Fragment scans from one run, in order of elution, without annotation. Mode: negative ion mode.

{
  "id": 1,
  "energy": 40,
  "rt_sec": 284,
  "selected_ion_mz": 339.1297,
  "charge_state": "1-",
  "mz_array": [59.0100,59.0131,71.0133,89.0242,107.0205,119.8584,300.9746,328.2109,339.1297],
  "intensity_array": [15,55,16,43,17,16,38,16,100]
}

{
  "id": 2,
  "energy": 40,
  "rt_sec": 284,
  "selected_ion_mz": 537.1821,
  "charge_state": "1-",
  "mz_array": [62.0559,62.0874,131.9626,301.0049,314.6679],
  "intensity_array": [21,15,18,100,18]
}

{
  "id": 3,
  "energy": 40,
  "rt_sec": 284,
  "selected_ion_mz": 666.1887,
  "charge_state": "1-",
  "mz_array": [158.8831,295.2323,300.9652,301.0109,619.4096],
  "intensity_array": [40,44,43,100,42]
}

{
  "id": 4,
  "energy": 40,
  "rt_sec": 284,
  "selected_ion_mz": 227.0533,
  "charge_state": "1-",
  "mz_array": [130.9828,137.0225,158.9776,163.0009,167.0341,181.0741,209.0455,218.0523,218.0802,227.0570],
  "intensity_array": [82,32,100,43,55,41,31,51,48,56]
}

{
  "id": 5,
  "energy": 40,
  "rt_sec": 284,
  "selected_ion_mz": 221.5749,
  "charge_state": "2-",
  "mz_array": [59.0130,71.0131,101.0237,103.9199,113.0244,131.0354,153.0161,154.9934,161.0457,192.9302],
  "intensity_array": [19,14,14,14,13,16,100,15,14,14]
}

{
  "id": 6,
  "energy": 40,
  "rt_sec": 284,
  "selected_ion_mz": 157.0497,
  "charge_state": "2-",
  "mz_array": [89.0233,157.0518,221.5950],
  "intensity_array": [100,3,3]
}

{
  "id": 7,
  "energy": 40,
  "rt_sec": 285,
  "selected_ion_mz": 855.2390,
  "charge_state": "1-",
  "mz_array": [94.0363,133.0038,159.1386,300.9940,708.9726],
  "intensity_array": [13,13,13,100,34]
}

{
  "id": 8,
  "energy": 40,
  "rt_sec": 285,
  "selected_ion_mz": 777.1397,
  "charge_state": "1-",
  "mz_array": [171.0193,172.8531,190.8709,300.9937,708.8801,709.0134,769.9672],
  "intensity_array": [11,12,11,100,21,27,14]
}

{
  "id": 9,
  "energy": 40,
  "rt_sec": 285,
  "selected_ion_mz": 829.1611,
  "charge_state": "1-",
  "mz_array": [62.3969,62.4001,77.1810,103.1675,215.5528,269.5247,300.9818,420.0969],
  "intensity_array": [13,8,10,11,100,10,26,9]
}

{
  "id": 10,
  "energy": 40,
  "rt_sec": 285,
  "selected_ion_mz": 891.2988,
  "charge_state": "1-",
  "mz_array": [179.1419,300.9221,300.9863,301.0470,505.1687,570.3128],
  "intensity_array": [20,24,100,28,24,24]
}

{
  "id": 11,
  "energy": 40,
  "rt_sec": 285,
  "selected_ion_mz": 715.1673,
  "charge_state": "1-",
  "mz_array": [300.9738,301.0160,480.1276,709.9908,710.1135],
  "intensity_array": [100,47,21,23,31]
}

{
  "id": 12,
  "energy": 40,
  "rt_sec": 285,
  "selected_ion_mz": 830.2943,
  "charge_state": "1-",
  "mz_array": [109.1345,204.0896,214.0302,214.0567,289.2274,301.0009,524.0042],
  "intensity_array": [8,10,100,25,7,31,7]
}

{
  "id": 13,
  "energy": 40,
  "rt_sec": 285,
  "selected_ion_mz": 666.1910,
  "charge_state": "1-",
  "mz_array": [134.0243,166.9046,298.9348,300.9691,301.0132],
  "intensity_array": [67,32,33,100,95]
}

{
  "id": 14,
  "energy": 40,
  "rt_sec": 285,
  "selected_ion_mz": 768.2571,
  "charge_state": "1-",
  "mz_array": [174.2239,190.8146,192.9614,300.9657,301.0125,301.0345,469.0073,656.6129],
  "intensity_array": [49,56,51,100,99,63,59,65]
}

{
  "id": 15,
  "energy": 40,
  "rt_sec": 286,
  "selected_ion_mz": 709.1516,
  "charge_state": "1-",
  "mz_array": [105.0787,126.9619,241.2101,300.9997,357.0515,663.1575],
  "intensity_array": [9,9,8,100,11,32]
}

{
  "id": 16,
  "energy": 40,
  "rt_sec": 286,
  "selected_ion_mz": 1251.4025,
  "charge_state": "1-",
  "mz_array": [89.0232,125.0224,179.0553,221.0636,300.9614,301.0023,562.1747,625.2024,713.5612,822.4869],
  "intensity_array": [12,12,14,9,18,100,11,78,36,10]
}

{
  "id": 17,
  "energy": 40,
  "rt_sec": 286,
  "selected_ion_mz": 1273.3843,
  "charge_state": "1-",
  "mz_array": [141.0159,153.0152,243.0488,300.9788,564.8463,576.0010,587.1744,606.0916,647.1821,710.0977],
  "intensity_array": [8,10,19,36,8,7,7,8,100,12]
}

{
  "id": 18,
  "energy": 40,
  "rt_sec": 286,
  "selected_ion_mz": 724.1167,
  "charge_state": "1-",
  "mz_array": [96.9599,96.9693,284.8344,300.9885,319.8170,320.9733,709.4407,712.2802],
  "intensity_array": [16,19,14,100,16,16,23,14]
}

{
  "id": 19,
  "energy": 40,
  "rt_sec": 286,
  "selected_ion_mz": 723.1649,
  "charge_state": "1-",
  "mz_array": [78.9585,96.9588,96.9685,135.8665,208.1140,248.2106,300.1935,300.9622,301.0052,652.5984],
  "intensity_array": [49,68,100,13,14,13,18,31,81,14]
}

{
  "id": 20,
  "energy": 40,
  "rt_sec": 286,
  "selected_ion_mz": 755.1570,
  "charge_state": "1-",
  "mz_array": [62.0364,76.9703,214.8915,300.9983,438.2949,440.9248,452.1612,709.6703],
  "intensity_array": [15,17,14,100,16,15,16,32]
}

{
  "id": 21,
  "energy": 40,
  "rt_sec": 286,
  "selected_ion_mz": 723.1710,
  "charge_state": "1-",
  "mz_array": [78.9587,91.0598,96.9601,96.9684,106.9950,138.9256,300.9911,310.9814,506.4488,709.6236],
  "intensity_array": [59,15,61,96,13,13,100,15,15,25]
}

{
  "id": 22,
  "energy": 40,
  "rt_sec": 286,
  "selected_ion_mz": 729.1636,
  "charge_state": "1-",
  "mz_array": [83.9021,168.7901,204.0850,274.0574,300.9921,710.3201,713.9642],
  "intensity_array": [14,17,14,14,100,21,16]
}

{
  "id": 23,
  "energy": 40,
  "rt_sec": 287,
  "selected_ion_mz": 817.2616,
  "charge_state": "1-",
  "mz_array": [214.1607,214.1861,300.9876,567.3389],
  "intensity_array": [18,100,31,9]
}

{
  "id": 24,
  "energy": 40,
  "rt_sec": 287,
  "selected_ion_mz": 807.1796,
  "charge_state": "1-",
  "mz_array": [57.6136,62.5176,221.5909,221.6124,300.9594,301.0117,382.1562,416.5707],
  "intensity_array": [45,47,90,100,65,94,43,46]
}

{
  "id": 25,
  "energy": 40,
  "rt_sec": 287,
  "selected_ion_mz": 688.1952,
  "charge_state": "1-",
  "mz_array": [61.9872,80.9761,88.0839,213.8552,213.8764,250.7672,300.9770],
  "intensity_array": [28,5,5,100,9,5,20]
}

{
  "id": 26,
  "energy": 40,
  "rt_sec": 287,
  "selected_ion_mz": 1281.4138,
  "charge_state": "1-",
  "mz_array": [159.1379,214.1574,214.1825,225.1139,292.1971,300.9831,393.0932,433.2624],
  "intensity_array": [7,100,22,7,8,32,9,9]
}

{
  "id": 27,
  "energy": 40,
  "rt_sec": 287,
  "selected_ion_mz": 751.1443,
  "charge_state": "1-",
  "mz_array": [55.9059,88.0538,100.9754,144.0240,300.9944,450.8427,621.0975,628.0871,706.3839,710.1591],
  "intensity_array": [11,13,12,12,100,14,13,13,16,22]
}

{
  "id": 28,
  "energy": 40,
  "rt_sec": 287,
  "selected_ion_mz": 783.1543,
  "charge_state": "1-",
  "mz_array": [79.8717,101.0876,300.9916,301.0559,353.0802],
  "intensity_array": [24,26,100,23,28]
}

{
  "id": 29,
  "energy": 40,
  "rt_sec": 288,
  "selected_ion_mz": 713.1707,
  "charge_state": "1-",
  "mz_array": [59.9850,82.8821,89.0237,120.9952,167.1097,253.9523,300.9953,367.7833,709.6152],
  "intensity_array": [12,13,13,13,14,12,100,14,22]
}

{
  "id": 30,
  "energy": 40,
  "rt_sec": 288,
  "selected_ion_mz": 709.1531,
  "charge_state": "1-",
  "mz_array": [118.9525,158.9104,214.9038,214.9299,300.9700,301.0075,487.9597,663.1545],
  "intensity_array": [16,16,100,100,23,26,19,26]
}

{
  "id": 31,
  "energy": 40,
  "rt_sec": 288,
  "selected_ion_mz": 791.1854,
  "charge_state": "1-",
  "mz_array": [203.1651,301.0007,529.1562,709.1382,709.2606],
  "intensity_array": [14,100,15,24,21]
}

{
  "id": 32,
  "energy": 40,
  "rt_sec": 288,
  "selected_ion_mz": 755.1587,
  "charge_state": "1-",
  "mz_array": [163.9943,285.7274,300.9941,391.3609,545.9537,709.6104],
  "intensity_array": [16,18,100,16,17,37]
}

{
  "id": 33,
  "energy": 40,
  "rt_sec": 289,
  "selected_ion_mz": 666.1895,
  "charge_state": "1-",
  "mz_array": [134.0249,162.0195,217.7447,300.9742,301.0066,304.9578,534.8425,572.1971],
  "intensity_array": [100,29,54,29,32,24,30,27]
}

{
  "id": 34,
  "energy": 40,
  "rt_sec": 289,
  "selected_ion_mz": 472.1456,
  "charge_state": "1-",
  "mz_array": [59.0130,89.0239,128.0357,146.0255,148.0410,160.0413,179.0578,300.1149,300.9760,404.1619],
  "intensity_array": [78,100,78,54,94,82,57,100,72,84]
}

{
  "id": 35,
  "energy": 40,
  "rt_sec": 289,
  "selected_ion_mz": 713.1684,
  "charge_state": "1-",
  "mz_array": [229.7960,262.7050,266.2471,300.9962],
  "intensity_array": [16,18,17,100]
}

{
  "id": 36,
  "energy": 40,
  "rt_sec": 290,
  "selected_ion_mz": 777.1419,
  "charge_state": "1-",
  "mz_array": [64.0708,67.9398,294.3042,300.9454,300.9640,301.0067,356.3034],
  "intensity_array": [40,39,46,49,72,100,55]
}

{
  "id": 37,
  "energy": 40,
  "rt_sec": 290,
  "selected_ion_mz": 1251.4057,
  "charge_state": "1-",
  "mz_array": [288.9727,300.9784,439.2101,461.8866,625.1874],
  "intensity_array": [38,100,42,38,39]
}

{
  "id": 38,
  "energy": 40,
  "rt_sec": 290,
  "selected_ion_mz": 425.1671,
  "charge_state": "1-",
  "mz_array": [59.0131,71.0128,79.9560,89.0240,95.9512,96.9589,101.0235,138.9701,241.0022],
  "intensity_array": [4,5,7,4,6,100,5,5,15]
}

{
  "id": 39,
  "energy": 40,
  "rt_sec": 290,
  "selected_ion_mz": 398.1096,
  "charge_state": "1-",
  "mz_array": [59.0129,71.0129,85.0289,87.0084,113.0239,144.0471,148.0402,174.0567,249.0631,301.0019],
  "intensity_array": [64,68,53,100,67,43,76,75,52,61]
}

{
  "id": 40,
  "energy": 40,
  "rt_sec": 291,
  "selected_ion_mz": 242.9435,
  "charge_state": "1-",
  "mz_array": [87.0077,118.9651,128.9970,131.0811,146.9603,174.9554,175.0628,217.2347],
  "intensity_array": [4,16,5,9,80,100,4,11]
}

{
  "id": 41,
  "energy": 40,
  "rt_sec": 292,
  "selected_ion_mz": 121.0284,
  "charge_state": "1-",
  "mz_array": [50.9491,62.5041,66.5988,67.2918,73.7933,75.5027,89.2288,121.0284],
  "intensity_array": [6,11,6,6,5,6,5,100]
}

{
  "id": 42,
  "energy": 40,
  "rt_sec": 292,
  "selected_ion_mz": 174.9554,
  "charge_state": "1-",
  "mz_array": [113.0596,118.9651,131.0702,146.9602,174.9553],
  "intensity_array": [4,31,4,100,16]
}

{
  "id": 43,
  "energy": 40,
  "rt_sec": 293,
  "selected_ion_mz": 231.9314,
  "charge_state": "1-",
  "mz_array": [72.0078,99.9257,147.0443,164.0484,164.0709,187.9417,213.7537,213.7800],
  "intensity_array": [6,3,34,3,100,5,8,5]
}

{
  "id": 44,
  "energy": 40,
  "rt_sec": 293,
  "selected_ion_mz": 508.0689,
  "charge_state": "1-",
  "mz_array": [82.9708,122.0248,249.0362,249.0647,254.8975,300.9743,372.0995,440.0832],
  "intensity_array": [29,75,30,86,30,96,100,60]
}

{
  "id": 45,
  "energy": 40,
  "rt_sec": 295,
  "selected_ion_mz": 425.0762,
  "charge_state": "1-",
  "mz_array": [79.9562,95.9511,96.9589,138.9696,214.2624,225.0073,241.0022,425.0762],
  "intensity_array": [6,6,95,4,5,3,15,100]
}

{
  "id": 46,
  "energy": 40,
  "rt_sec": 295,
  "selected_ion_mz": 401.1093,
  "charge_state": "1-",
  "mz_array": [59.0130,87.0079,96.9592,159.0079,193.0513,265.0737,267.0749,295.0855,300.9785,401.1097],
  "intensity_array": [13,23,18,14,13,16,17,15,25,100]
}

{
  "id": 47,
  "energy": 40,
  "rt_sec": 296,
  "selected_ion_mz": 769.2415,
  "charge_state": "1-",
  "mz_array": [168.0115,214.2526,300.9929,463.4336,472.2749,602.9589,662.8560],
  "intensity_array": [23,69,100,29,27,27,27]
}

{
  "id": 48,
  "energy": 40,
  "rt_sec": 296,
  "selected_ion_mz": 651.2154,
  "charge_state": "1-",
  "mz_array": [134.0377,164.0500,175.0403,190.0277,193.0519,205.0520,215.2354,225.1110,300.9785,651.2216],
  "intensity_array": [8,9,11,9,17,12,100,9,22,17]
}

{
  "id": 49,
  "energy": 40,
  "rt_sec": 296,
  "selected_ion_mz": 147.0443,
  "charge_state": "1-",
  "mz_array": [53.0729,72.5597,118.9662],
  "intensity_array": [57,55,100]
}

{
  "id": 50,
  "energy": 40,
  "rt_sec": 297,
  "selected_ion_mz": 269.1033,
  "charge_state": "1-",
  "mz_array": [116.9954,144.0581,144.9909,151.0769,159.0818,164.9981,177.0913,185.0044,195.1041,269.1071],
  "intensity_array": [19,17,21,25,19,30,63,25,31,100]
}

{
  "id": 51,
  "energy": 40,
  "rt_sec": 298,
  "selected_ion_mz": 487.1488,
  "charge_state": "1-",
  "mz_array": [59.0130,71.0130,101.0242,119.0345,135.0455,179.0356,179.0562,193.0516,300.9733,487.1501],
  "intensity_array": [58,38,46,30,33,43,43,48,51,100]
}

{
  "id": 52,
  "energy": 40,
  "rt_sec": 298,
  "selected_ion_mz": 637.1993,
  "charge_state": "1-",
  "mz_array": [55.9574,92.0160,161.0249,283.2780,300.9718,301.0151,360.2538,637.2040],
  "intensity_array": [26,26,77,29,100,67,29,52]
}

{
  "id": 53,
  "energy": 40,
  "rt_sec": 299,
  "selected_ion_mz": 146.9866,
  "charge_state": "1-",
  "mz_array": [62.3943,94.8172,118.9660,143.7573],
  "intensity_array": [100,56,91,61]
}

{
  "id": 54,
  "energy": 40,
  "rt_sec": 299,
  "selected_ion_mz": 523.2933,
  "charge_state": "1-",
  "mz_array": [134.0259,134.0366,135.0451,149.0608,162.0555,242.0628,257.0848,300.9906,361.1351,523.3004],
  "intensity_array": [15,17,20,15,12,12,22,49,13,100]
}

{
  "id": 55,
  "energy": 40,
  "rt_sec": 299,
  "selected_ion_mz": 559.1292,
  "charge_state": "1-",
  "mz_array": [123.0451,125.0262,152.0117,167.0343,274.1874,300.9824,359.3731,491.1479],
  "intensity_array": [24,11,14,100,12,24,14,32]
}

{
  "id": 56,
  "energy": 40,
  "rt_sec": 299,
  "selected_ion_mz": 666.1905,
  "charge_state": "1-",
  "mz_array": [117.1255,134.0238,162.0202,300.9773,301.0143,567.4787],
  "intensity_array": [9,100,20,27,19,11]
}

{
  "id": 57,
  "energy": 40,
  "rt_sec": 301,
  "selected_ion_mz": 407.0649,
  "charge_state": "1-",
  "mz_array": [74.9905,135.0124,135.0303,142.9790,157.0124,242.0640,260.0763,300.9726,301.0121,407.0642],
  "intensity_array": [7,8,38,5,45,10,8,5,5,100]
}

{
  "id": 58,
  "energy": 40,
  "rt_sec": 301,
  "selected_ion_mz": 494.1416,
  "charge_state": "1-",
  "mz_array": [214.9709,214.9959,278.1060,295.0858,300.9726,322.0919,426.0807,433.1275,451.1344,494.1404],
  "intensity_array": [26,8,13,6,5,33,5,6,100,13]
}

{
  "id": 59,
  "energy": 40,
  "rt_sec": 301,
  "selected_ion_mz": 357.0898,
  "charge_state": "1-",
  "mz_array": [78.9579,95.0501,96.9685,151.0754,193.0516,195.0662,215.2300,215.2569,300.9983],
  "intensity_array": [100,5,37,26,3,20,18,11,8]
}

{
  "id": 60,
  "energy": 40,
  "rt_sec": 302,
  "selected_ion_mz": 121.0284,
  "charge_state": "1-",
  "mz_array": [72.5950,82.5523,94.2288,121.0284],
  "intensity_array": [5,6,5,100]
}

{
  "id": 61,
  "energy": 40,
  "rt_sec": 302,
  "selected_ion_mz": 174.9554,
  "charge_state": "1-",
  "mz_array": [113.0598,118.9652,146.9603,174.9555],
  "intensity_array": [4,31,100,17]
}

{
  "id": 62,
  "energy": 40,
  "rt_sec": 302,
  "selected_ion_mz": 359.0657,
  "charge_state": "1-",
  "mz_array": [96.9590,123.0077,138.0313,153.0549,166.9978,182.0214,197.0450,241.0025,259.0131,359.0633],
  "intensity_array": [38,25,45,19,11,34,100,8,35,73]
}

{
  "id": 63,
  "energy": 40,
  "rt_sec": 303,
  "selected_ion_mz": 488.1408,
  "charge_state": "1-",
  "mz_array": [59.0129,108.0443,118.0287,134.0249,136.0393,162.0192,164.0344,193.0514,300.9832,488.1416],
  "intensity_array": [6,75,25,4,19,15,100,4,5,80]
}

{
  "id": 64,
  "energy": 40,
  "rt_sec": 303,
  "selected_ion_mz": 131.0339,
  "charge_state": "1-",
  "mz_array": [62.4291,74.0040,74.3266,77.2659,91.9403],
  "intensity_array": [100,49,47,53,57]
}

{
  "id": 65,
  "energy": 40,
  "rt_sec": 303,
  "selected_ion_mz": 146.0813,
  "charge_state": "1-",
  "mz_array": [62.3933,64.6965,68.3083,84.7836],
  "intensity_array": [100,82,78,92]
}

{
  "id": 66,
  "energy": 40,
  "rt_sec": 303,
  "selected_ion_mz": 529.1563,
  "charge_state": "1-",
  "mz_array": [84.0907,93.0342,173.0467,193.0522,235.0618,301.0142,301.0224,423.2438,529.1595],
  "intensity_array": [11,47,44,32,12,11,11,14,100]
}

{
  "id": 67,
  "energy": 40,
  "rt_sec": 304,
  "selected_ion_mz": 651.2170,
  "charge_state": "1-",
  "mz_array": [134.0383,175.0407,190.0279,193.0519,205.0534,213.7694,213.7952,223.0638,300.9915,651.2244],
  "intensity_array": [11,9,12,10,20,100,30,20,37,30]
}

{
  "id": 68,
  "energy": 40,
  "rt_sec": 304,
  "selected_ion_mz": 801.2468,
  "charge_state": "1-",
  "mz_array": [62.9829,113.0425,159.1692,160.0161,175.0410,193.0513,261.1341,300.9765,301.0104],
  "intensity_array": [43,39,40,58,84,52,46,100,76]
}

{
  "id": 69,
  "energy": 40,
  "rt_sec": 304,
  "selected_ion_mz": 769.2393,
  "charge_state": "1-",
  "mz_array": [130.9904,216.2233,216.2491,300.9682,301.0041,310.2303,465.7700,512.3385,575.7181,661.9415],
  "intensity_array": [12,36,100,19,35,12,19,13,14,12]
}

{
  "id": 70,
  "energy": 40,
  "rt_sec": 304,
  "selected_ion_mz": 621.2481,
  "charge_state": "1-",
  "mz_array": [134.0379,160.0175,175.0419,175.1048,193.0503,217.1690,217.2628,300.9944,380.1628,422.9986],
  "intensity_array": [41,36,52,13,60,13,100,32,52,14]
}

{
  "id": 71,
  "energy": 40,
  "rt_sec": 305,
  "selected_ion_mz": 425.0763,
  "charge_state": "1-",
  "mz_array": [79.9562,95.9511,96.9590,138.9697,214.9073,225.0073,241.0023,425.0762],
  "intensity_array": [7,6,99,5,4,4,16,100]
}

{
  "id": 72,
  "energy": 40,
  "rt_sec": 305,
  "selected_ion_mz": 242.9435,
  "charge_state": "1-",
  "mz_array": [113.0604,118.9652,119.0497,122.0373,128.9958,146.9603,163.0406,174.9555,199.0022,222.9838],
  "intensity_array": [5,16,3,4,19,76,4,100,7,3]
}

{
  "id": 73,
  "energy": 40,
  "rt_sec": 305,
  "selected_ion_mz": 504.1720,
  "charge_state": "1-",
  "mz_array": [59.0127,71.0127,89.0233,108.0444,134.0237,162.0188,179.0555,180.0659],
  "intensity_array": [4,3,5,7,100,28,3,6]
}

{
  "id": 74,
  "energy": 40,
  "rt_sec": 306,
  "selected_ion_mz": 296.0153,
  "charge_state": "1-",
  "mz_array": [118.0299,144.0457,146.0238,210.0169,213.9162,213.9418,228.0274,254.0052,278.0702,296.0164],
  "intensity_array": [7,4,100,24,6,24,17,13,3,12]
}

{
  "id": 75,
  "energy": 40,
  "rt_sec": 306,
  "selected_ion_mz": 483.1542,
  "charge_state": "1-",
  "mz_array": [55.0140,59.0131,96.9590,177.0417,241.0039,286.3065,300.9884,425.0826,453.1525,483.1538],
  "intensity_array": [3,7,46,5,4,3,21,11,9,100]
}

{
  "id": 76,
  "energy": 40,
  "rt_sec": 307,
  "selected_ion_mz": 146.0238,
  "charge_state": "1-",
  "mz_array": [63.2299,80.3215,104.8171,124.0934,134.3788],
  "intensity_array": [76,100,74,77,88]
}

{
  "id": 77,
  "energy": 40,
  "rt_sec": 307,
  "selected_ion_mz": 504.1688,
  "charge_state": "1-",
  "mz_array": [59.0126,71.0126,89.0232,101.0233,108.0443,118.0286,134.0237,162.0188,180.0659,214.8197],
  "intensity_array": [5,3,4,3,10,3,100,25,9,4]
}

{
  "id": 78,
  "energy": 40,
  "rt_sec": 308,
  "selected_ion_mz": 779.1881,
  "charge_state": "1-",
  "mz_array": [112.0706,118.0315,280.1433,300.9972,470.9751,636.5473],
  "intensity_array": [22,25,24,100,23,29]
}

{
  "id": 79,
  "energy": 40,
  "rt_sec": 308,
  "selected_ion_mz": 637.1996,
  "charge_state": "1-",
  "mz_array": [59.0132,182.0211,300.9800,493.1593,536.0269,637.2062],
  "intensity_array": [35,32,100,37,38,49]
}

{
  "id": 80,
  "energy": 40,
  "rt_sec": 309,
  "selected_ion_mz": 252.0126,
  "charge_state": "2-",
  "mz_array": [96.9589,153.0186,159.9752,168.0421,183.0681,184.0637,206.0456,217.7675,217.7943,241.0024],
  "intensity_array": [100,23,41,27,10,9,7,12,11,46]
}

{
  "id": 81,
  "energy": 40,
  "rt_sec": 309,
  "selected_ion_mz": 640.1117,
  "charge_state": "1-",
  "mz_array": [134.0245,150.9888,154.9659,178.0067,197.8924,214.1350,300.9658,301.0059,429.0521,526.1192],
  "intensity_array": [11,6,8,6,6,100,14,16,7,10]
}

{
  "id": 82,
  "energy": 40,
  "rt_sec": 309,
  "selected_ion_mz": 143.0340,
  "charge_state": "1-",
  "mz_array": [59.2217,59.6216,62.4289,83.6424,96.5218,104.4265,115.0474],
  "intensity_array": [67,74,100,89,96,77,84]
}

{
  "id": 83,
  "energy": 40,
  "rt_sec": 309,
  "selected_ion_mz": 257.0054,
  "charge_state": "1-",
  "mz_array": [104.9956,125.0027,128.9973,152.9965,173.0050,193.0096,210.9525,213.0177,214.1808,257.0067],
  "intensity_array": [17,18,26,37,26,38,17,23,100,64]
}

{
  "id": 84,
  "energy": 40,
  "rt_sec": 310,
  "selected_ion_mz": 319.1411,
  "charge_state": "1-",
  "mz_array": [98.0235,110.0236,125.0247,134.0363,149.0599,161.0260,248.0928,260.0929,301.1306,319.1436],
  "intensity_array": [12,29,8,100,96,7,16,62,16,23]
}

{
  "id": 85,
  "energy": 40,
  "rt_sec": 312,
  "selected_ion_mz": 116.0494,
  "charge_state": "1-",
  "mz_array": [57.9266,99.9537,116.0495],
  "intensity_array": [5,5,100]
}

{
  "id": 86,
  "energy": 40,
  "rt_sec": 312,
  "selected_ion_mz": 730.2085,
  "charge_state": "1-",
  "mz_array": [60.8881,89.0244,134.0240,270.8355,300.9940,309.2952,484.0814,526.1256],
  "intensity_array": [19,19,100,22,65,18,22,51]
}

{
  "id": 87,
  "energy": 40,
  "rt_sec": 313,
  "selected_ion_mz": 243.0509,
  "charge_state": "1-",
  "mz_array": [87.0076,93.0334,111.0440,119.0491,128.9957,137.0235,146.9603,163.0393,174.9553,243.0540],
  "intensity_array": [94,34,15,32,33,36,14,38,20,100]
}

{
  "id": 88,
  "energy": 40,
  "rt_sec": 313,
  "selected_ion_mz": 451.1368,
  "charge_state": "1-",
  "mz_array": [130.0652,135.0444,161.0238,225.0642,451.1433],
  "intensity_array": [24,5,6,100,34]
}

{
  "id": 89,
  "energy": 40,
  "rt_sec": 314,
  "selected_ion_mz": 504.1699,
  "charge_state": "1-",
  "mz_array": [59.0127,71.0127,89.0232,101.0232,108.0443,134.0237,162.0189,179.0552,180.0662,216.8673],
  "intensity_array": [5,5,5,4,11,100,27,4,9,4]
}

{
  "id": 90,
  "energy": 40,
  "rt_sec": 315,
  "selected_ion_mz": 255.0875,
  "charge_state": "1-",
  "mz_array": [59.0132,92.9957,104.9946,142.9918,165.0935,167.0343,170.9870,190.9935,237.0780,255.0875],
  "intensity_array": [36,14,24,26,9,19,71,30,9,100]
}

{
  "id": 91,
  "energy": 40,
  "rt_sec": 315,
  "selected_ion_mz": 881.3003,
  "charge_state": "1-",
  "mz_array": [61.9515,70.9591,132.0941,203.0857,213.0097,225.0680,300.9725,301.0232,429.1614,705.4704],
  "intensity_array": [34,33,32,39,42,43,100,67,44,39]
}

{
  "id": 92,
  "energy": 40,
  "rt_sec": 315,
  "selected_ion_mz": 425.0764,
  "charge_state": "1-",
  "mz_array": [59.0131,79.9567,96.9589,100.0041,113.0246,144.0299,177.0567,214.2043,241.0025,425.0765],
  "intensity_array": [6,7,84,5,5,4,4,27,12,100]
}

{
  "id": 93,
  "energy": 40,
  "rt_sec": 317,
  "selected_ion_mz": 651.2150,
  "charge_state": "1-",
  "mz_array": [59.0130,149.0245,164.0488,175.0048,190.0288,205.0506,223.0631,301.0010,460.0722,651.2226],
  "intensity_array": [42,45,56,41,76,53,58,100,31,91]
}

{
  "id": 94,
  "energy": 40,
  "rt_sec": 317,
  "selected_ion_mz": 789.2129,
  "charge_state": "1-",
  "mz_array": [61.1038,62.4450,76.6843,84.6735,109.2280,131.6764,173.6085,213.6465,301.0004,563.1472],
  "intensity_array": [5,12,5,5,5,5,6,100,27,17]
}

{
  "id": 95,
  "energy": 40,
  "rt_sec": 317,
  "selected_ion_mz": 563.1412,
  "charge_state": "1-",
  "mz_array": [283.0646,297.0770,323.0615,325.0711,353.0667,365.0674,383.0774,443.0997,473.1103,563.1407],
  "intensity_array": [3,12,3,5,27,4,18,6,5,100]
}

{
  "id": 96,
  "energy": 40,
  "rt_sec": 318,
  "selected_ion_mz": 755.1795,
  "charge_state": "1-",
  "mz_array": [65.8996,152.8612,213.9619,213.9883,300.9705,301.0107,338.7393,425.0895,545.1375,656.9214],
  "intensity_array": [10,10,65,100,19,28,11,24,40,11]
}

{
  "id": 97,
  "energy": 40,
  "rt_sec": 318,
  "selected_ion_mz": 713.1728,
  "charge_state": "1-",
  "mz_array": [83.9568,119.0155,125.8414,196.1610,300.9750,386.7709,425.0949,545.1313],
  "intensity_array": [17,18,18,17,62,23,74,100]
}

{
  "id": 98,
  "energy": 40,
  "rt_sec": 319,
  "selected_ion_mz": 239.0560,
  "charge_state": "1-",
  "mz_array": [107.0505,135.0054,149.0600,150.0314,155.0118,175.0207,177.0549,179.0343,209.0457,239.0597],
  "intensity_array": [10,24,19,30,19,17,19,36,15,100]
}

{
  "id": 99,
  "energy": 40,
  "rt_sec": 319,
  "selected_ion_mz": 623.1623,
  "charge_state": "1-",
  "mz_array": [213.9372,269.0465,297.0407,298.0485,300.9877,312.0290,327.0513,341.0669,371.0845,623.1622],
  "intensity_array": [26,10,13,20,8,14,19,35,6,100]
}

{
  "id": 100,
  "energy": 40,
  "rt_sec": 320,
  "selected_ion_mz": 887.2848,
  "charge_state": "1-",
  "mz_array": [149.0245,190.0287,205.0528,271.7024,300.9792,517.1936,809.1675],
  "intensity_array": [42,80,100,34,90,28,34]
}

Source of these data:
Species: Triticum aestivum
Acquired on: Thermo Q Exactive HF-X Orbitrap
Method: negative polarity, C18
Extract: 80% methanol
Material: grain
Strain: Zhoumai 22
Sample: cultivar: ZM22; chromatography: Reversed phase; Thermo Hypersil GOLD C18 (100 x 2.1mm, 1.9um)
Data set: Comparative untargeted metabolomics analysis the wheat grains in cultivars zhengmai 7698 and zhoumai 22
